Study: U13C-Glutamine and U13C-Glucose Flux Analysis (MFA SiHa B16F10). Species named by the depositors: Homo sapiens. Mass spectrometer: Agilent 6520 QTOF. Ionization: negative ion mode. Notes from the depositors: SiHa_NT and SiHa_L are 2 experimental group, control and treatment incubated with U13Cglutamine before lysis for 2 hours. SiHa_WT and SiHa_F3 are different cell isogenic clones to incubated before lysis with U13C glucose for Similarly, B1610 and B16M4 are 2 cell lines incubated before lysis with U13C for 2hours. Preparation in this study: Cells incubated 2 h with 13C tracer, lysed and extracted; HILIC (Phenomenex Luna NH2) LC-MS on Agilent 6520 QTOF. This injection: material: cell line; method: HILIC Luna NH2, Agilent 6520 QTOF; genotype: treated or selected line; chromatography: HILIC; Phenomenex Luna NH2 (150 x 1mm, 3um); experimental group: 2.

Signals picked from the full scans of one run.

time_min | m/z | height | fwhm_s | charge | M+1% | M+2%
9.22 | 306.064 | 1.3e3 | 21 | - | - | -
9.26 | 332.911 | 1.3e3 | 11 | - | - | -
9.26 | 341.031 | 1.1e3 | 32 | - | - | -
9.27 | 304.059 | 2.4e3 | 47 | - | - | -
9.27 | 519.114 | 2.0e3 | 27 | - | - | -
9.27 | 444.135 | 1.7e3 | 29 | - | - | -
9.27 | 368.244 | 1.5e3 | 35 | - | - | -
9.27 | 636.211 | 1.4e3 | 82 | - | - | -
9.29 | 339.032 | 2.2e3 | 56 | - | - | -
9.29 | 316.063 | 1.9e3 | 27 | - | - | -
9.29 | 637.207 | 1.7e3 | 95 | 1 | 44 | -
9.31 | 255.095 | 1.5e3 | 27 | - | - | -
9.31 | 465.168 | 1.1e3 | 20 | - | - | -
9.32 | 290.063 | 1.6e3 | 53 | - | - | -
9.32 | 1041.041 | 1.2e3 | 28 | - | - | -
9.32 | 120.042 | 1.1e3 | 9 | - | - | -
9.32 | 217.028 | 1.1e3 | 41 | - | - | -
9.34 | 797.563 | 1.2e3 | 48 | - | - | -
9.34 | 809.574 | 1.2e3 | 54 | - | - | -
9.34 | 402.138 | 1.1e3 | 40 | - | - | -
9.34 | 811.564 | 1.1e3 | 45 | - | - | -
9.34 | 798.574 | 1.0e3 | 74 | 1 | 80 | -
9.36 | 304.064 | 2.1e3 | 31 | - | - | -
9.37 | 250.051 | 1.4e3 | 8 | - | - | -
9.39 | 132.083 | 1.4e3 | 35 | - | - | -
9.39 | 132.012 | 1.3e3 | 8 | - | - | -
9.41 | 216.067 | 1.9e3 | 8 | - | - | -
9.42 | 332.089 | 1.8e3 | 12 | - | - | -
9.42 | 796.565 | 1.6e3 | 70 | - | - | -
9.42 | 373.124 | 1.6e3 | 28 | - | - | -
9.44 | 389.121 | 3.3e3 | 64 | - | - | -
9.44 | 368.246 | 1.5e3 | 31 | - | - | -
9.44 | 120.039 | 1.3e3 | 53 | - | - | -
9.44 | 333.102 | 1.3e3 | 26 | - | - | -
9.44 | 846.536 | 1.1e3 | 20 | - | - | -
9.44 | 146.061 | 1.1e3 | 24 | - | - | -
9.46 | 415.169 | 1.3e3 | 24 | - | - | -
9.46 | 275.050 | 1.0e3 | 34 | - | - | -
9.49 | 391.120 | 1.5e3 | 91 | - | - | -
9.49 | 289.068 | 1.5e3 | 22 | - | - | -
9.49 | 762.530 | 1.5e3 | 71 | - | - | -
9.49 | 217.032 | 1.3e3 | 14 | - | - | -
9.49 | 227.198 | 1.2e3 | 38 | - | - | -
9.51 | 794.557 | 2.5e3 | 89 | - | - | -
9.52 | 347.089 | 3.1e3 | 69 | - | - | -
9.52 | 445.195 | 1.2e3 | 15 | - | - | -
9.52 | 218.091 | 1.1e3 | 16 | - | - | -
9.54 | 217.029 | 1.1e3 | 18 | - | - | -
9.56 | 372.135 | 1.8e3 | 55 | - | - | -
9.57 | 327.032 | 2.5e3 | 28 | - | - | -
9.57 | 808.569 | 1.7e3 | 47 | - | - | -
9.57 | 402.134 | 1.2e3 | 13 | - | - | -
9.59 | 132.011 | 1.4e3 | 54 | - | - | -
9.59 | 405.145 | 1.2e3 | 9 | - | - | -
9.61 | 444.134 | 1.4e3 | 6 | - | - | -
9.62 | 315.111 | 1.1e3 | 17 | - | - | -
9.64 | 390.124 | 1.7e3 | 19 | - | - | -
9.66 | 316.068 | 1.7e3 | 9 | - | - | -
9.66 | 840.572 | 1.0e3 | 61 | - | - | -
9.67 | 317.095 | 1.9e3 | 24 | - | - | -
9.67 | 333.100 | 1.4e3 | 6 | - | - | -
9.69 | 329.093 | 3.4e3 | 28 | - | - | -
9.69 | 330.082 | 2.6e3 | 35 | - | - | -
9.69 | 276.932 | 2.0e3 | 30 | - | - | -
9.69 | 292.073 | 1.2e3 | 16 | - | - | -
9.69 | 502.242 | 1.1e3 | 25 | - | - | -
9.71 | 317.099 | 1.8e3 | 6 | - | - | -
9.71 | 303.078 | 1.3e3 | 61 | - | - | -
9.71 | 445.191 | 1.1e3 | 5 | - | - | -
9.72 | 464.300 | 1.9e3 | 29 | - | - | -
9.72 | 806.585 | 1.3e3 | 124 | - | - | -
9.74 | 276.048 | 2.4e3 | 69 | - | - | -
9.74 | 314.904 | 2.2e3 | 37 | - | - | -
9.74 | 375.133 | 1.2e3 | 8 | - | - | -
9.76 | 257.923 | 2.8e3 | 39 | - | - | -
9.76 | 333.106 | 1.3e3 | 11 | - | - | -
9.76 | 311.909 | 1.3e3 | 20 | - | - | -
9.76 | 416.141 | 1.1e3 | 13 | - | - | -
9.77 | 415.173 | 1.4e3 | 6 | - | - | -
9.77 | 380.905 | 1.3e3 | 16 | - | - | -
9.77 | 313.908 | 1.2e3 | 24 | - | - | -
9.77 | 401.003 | 1.1e3 | 13 | - | - | -
9.79 | 260.918 | 1.8e3 | 38 | - | - | -
9.79 | 329.920 | 1.4e3 | 37 | - | - | -
9.79 | 356.994 | 1.2e3 | 30 | - | - | -
9.79 | 190.050 | 1.1e3 | 15 | - | - | -
9.81 | 263.052 | 2.9e3 | 58 | - | - | -
9.81 | 332.915 | 2.8e3 | 38 | - | - | -
9.81 | 365.029 | 1.2e3 | 52 | - | - | -
9.81 | 459.180 | 1.0e3 | 21 | - | - | -
9.82 | 271.095 | 1.5e3 | 6 | - | - | -
9.84 | 369.239 | 2.3e3 | 85 | - | - | -
9.84 | 198.953 | 1.6e3 | 29 | - | - | -
9.84 | 313.905 | 1.4e3 | 6 | - | - | -
9.86 | 288.066 | 2.9e3 | 39 | - | - | -
9.86 | 331.918 | 1.8e3 | 35 | - | - | -
9.86 | 431.174 | 1.5e3 | 39 | - | - | -
9.86 | 290.068 | 1.4e3 | 31 | - | - | -
9.86 | 173.091 | 1.2e3 | 35 | - | - | -
9.86 | 775.906 | 1.2e3 | 20 | 2 | 93 | -
